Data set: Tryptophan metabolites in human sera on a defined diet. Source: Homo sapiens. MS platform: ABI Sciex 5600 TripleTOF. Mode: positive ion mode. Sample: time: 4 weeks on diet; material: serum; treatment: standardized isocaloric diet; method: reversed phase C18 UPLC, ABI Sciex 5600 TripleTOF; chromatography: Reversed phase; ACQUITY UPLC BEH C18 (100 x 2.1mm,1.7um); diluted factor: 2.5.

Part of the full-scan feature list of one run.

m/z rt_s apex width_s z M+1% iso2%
141.103 460 6.6e2 9 - - -
342.133 460 5.2e2 9 - - -
81.076 460 3.5e2 11 - - -
269.165 460 3.3e2 14 - - -
323.184 460 8.0e1 23 - - -
155.121 462 4.1e2 9 - - -
271.184 462 2.6e2 23 - - -
359.244 462 1.7e2 16 - - -
193.104 462 1.5e2 9 - - -
144.113 462 1.2e2 32 - - -
370.399 462 8.7e1 28 - - -
113.972 467 5.4e2 11 - - -
295.186 467 2.6e2 18 - - -
118.945 467 1.7e2 18 - - -
103.964 467 1.5e2 11 - - -
223.086 467 1.1e2 18 - - -
191.126 467 7.9e1 28 - - -
177.073 467 7.6e1 32 - - -
140.984 467 6.8e1 21 - - -
177.144 469 4.9e1 21 - - -
125.072 472 5.6e1 23 - - -
121.111 474 5.4e2 14 - - -
361.259 474 5.4e2 23 - - -
391.328 474 4.4e2 30 - - -
279.151 474 2.4e2 21 - - -
239.152 474 2.2e2 21 - - -
371.354 474 1.5e2 51 - - -
56.052 474 1.3e2 71 - - -
279.187 474 1.3e2 14 - - -
314.193 474 9.9e1 18 - - -
83.055 474 6.6e1 21 - - -
301.107 474 6.2e1 18 - - -
111.973 474 5.4e1 14 - - -
99.088 474 4.8e1 16 - - -
126.974 476 3.7e2 108 - - -
173.095 476 3.7e2 44 - - -
129.080 476 2.8e2 12 - - -
305.193 476 2.7e2 18 - - -
123.066 476 2.4e2 25 - - -
225.982 476 2.3e2 12 - - -
223.116 476 2.2e2 11 - - -
90.513 476 1.8e2 18 - - -
110.017 476 1.5e2 46 - - -
155.098 476 1.3e2 14 - - -
243.143 476 1.3e2 23 - - -
167.933 476 1.3e2 46 - - -
120.089 476 1.2e2 16 - - -
154.981 476 1.0e2 25 - - -
227.115 476 7.2e1 18 - - -
139.053 476 7.1e1 23 - - -
363.113 476 6.9e1 28 - - -
74.065 478 4.7e1 37 - - -
300.177 481 5.4e2 32 - - -
229.166 481 2.9e2 11 - - -
137.109 481 1.9e2 28 - - -
263.153 481 1.9e2 18 - - -
237.137 481 1.5e2 28 - - -
292.259 481 1.3e2 11 - - -
241.130 481 1.2e2 23 - - -
143.046 481 1.1e2 14 - - -
218.045 481 9.7e1 18 - - -
135.957 481 9.1e1 60 - - -
158.096 481 6.2e1 18 - - -
86.102 481 4.2e1 46 - - -
233.103 483 4.7e2 9 - - -
243.909 483 1.6e2 21 - - -
85.001 483 6.2e1 41 - - -
115.973 485 5.4e2 41 - - -
109.109 485 5.1e2 11 - - -
349.216 485 4.5e2 16 - - -
313.178 485 4.4e2 21 - - -
383.307 485 4.1e2 11 - - -
205.106 485 3.6e2 41 - - -
327.178 485 3.0e2 16 - - -
155.119 485 2.8e2 11 - - -
234.004 485 2.4e2 18 - - -
149.073 485 2.4e2 14 - - -
225.280 485 2.3e2 11 - - -
171.164 485 2.2e2 9 - - -
161.112 485 2.1e2 14 - - -
253.166 485 2.0e2 14 - - -
265.172 485 1.8e2 7 - - -
199.113 485 1.8e2 9 - - -
128.981 485 1.8e2 37 - - -
141.000 485 1.7e2 32 - - -
413.311 485 1.6e2 18 - - -
395.375 485 1.6e2 18 - - -
285.201 485 1.6e2 23 - - -
336.168 485 1.5e2 14 - - -
224.092 485 1.4e2 23 - - -
172.992 485 1.4e2 30 - - -
135.055 485 1.4e2 14 - - -
220.203 485 1.3e2 14 - - -
277.133 485 1.3e2 18 - - -
113.043 485 1.2e2 39 - - -
207.157 485 1.0e2 18 - - -
125.996 485 9.9e1 41 - - -
213.167 485 9.4e1 32 - - -
123.110 485 9.3e1 30 - - -
351.190 485 9.0e1 25 - - -
252.155 485 8.9e1 25 - - -
101.947 485 7.3e1 23 - - -
158.169 485 6.6e1 23 - - -
209.102 488 5.6e2 11 - - -
84.003 488 1.4e2 85 - - -
155.017 488 6.5e1 32 - - -
227.151 490 6.7e2 14 - - -
203.072 490 5.8e2 16 - - -
159.978 490 5.4e2 12 - - -
341.131 490 5.4e2 11 - - -
217.127 490 5.2e2 44 - - -
100.964 490 5.0e2 41 - - -
117.969 490 4.7e2 23 - - -
114.101 490 4.6e2 21 - - -
283.184 490 4.5e2 9 - - -
161.025 490 4.2e2 9 - - -
155.094 490 3.9e2 9 - - -
111.091 490 3.5e2 11 - - -
129.080 490 3.4e2 16 - - -
367.340 490 3.4e2 9 - - -
279.193 490 3.4e2 11 - - -
156.980 490 3.0e2 28 - - -
392.328 490 3.0e2 16 - - -
169.106 490 3.0e2 11 - - -
129.063 490 2.9e2 12 - - -
225.980 490 2.7e2 14 - - -
195.139 490 2.6e2 12 - - -
325.195 490 2.5e2 18 - - -
139.087 490 2.4e2 14 - - -
142.979 490 2.3e2 28 - - -
298.086 490 2.2e2 14 - - -
151.089 490 2.2e2 14 - - -
201.103 490 2.2e2 21 - - -
157.980 490 1.9e2 83 - - -
221.174 490 1.9e2 28 - - -
150.141 490 1.9e2 21 - - -
209.136 490 1.9e2 28 - - -
83.946 490 1.7e2 14 - - -
97.072 490 1.5e2 11 - - -
105.963 490 1.3e2 14 - - -
126.065 490 1.3e2 32 - - -
152.085 490 1.2e2 25 - - -
55.011 492 2.6e2 80 - - -
177.109 492 2.0e2 14 - - -
70.996 492 8.5e1 124 - - -
144.115 492 8.1e1 97 - - -
171.095 492 6.3e1 32 - - -
127.087 492 5.7e1 14 - - -
130.061 495 5.0e2 9 - - -
141.971 495 4.8e2 21 - - -
279.123 495 3.3e2 41 - - -
108.089 495 3.0e2 30 - - -
194.136 495 2.6e2 51 - - -
327.111 495 2.6e2 14 - - -
179.123 495 2.1e2 23 - - -
94.072 495 2.1e2 16 - - -
101.972 495 2.0e2 18 - - -
163.126 495 2.0e2 21 - - -
110.069 495 1.8e2 46 - - -
104.017 495 1.7e2 18 - - -
91.509 495 1.6e2 18 - - -
119.097 495 1.6e2 18 - - -
81.076 495 1.5e2 32 - - -
271.290 495 1.4e2 16 - - -
102.099 495 1.3e2 30 - - -
107.959 495 1.2e2 48 - - -
165.106 495 1.1e2 67 - - -
255.187 495 9.1e1 12 - - -
327.214 497 6.7e2 9 - - -
68.998 497 6.5e1 57 - - -
116.080 497 4.3e1 21 - - -
213.132 499 5.4e2 14 - - -
449.324 499 5.1e2 16 - - -
190.952 499 4.0e2 39 - - -
223.156 499 3.9e2 14 - - -
195.120 499 3.4e2 14 - - -
188.080 499 3.1e2 18 - - -
131.980 499 3.1e2 16 - - -
235.119 499 3.0e2 16 - - -
153.106 499 2.3e2 14 - - -
177.075 499 2.1e2 16 - - -
253.208 499 2.0e2 23 - - -
239.262 499 1.9e2 25 - - -
145.967 499 1.4e2 48 - - -
186.239 499 1.4e2 41 - - -
131.963 499 1.2e2 32 - - -
128.078 499 1.2e2 28 - - -
207.159 499 8.9e1 16 - - -
197.102 499 8.6e1 30 - - -
124.050 499 8.4e1 44 - - -
121.076 499 7.6e1 34 - - -
258.124 499 7.4e1 11 - - -
384.344 499 6.0e1 21 - - -
157.137 501 4.4e2 14 - - -
121.111 501 3.4e2 9 - - -
55.937 501 1.9e2 21 - - -
200.093 501 8.7e1 23 - - -
101.067 501 7.0e1 18 - - -
132.015 501 7.0e1 108 - - -
172.009 501 6.8e1 37 - - -
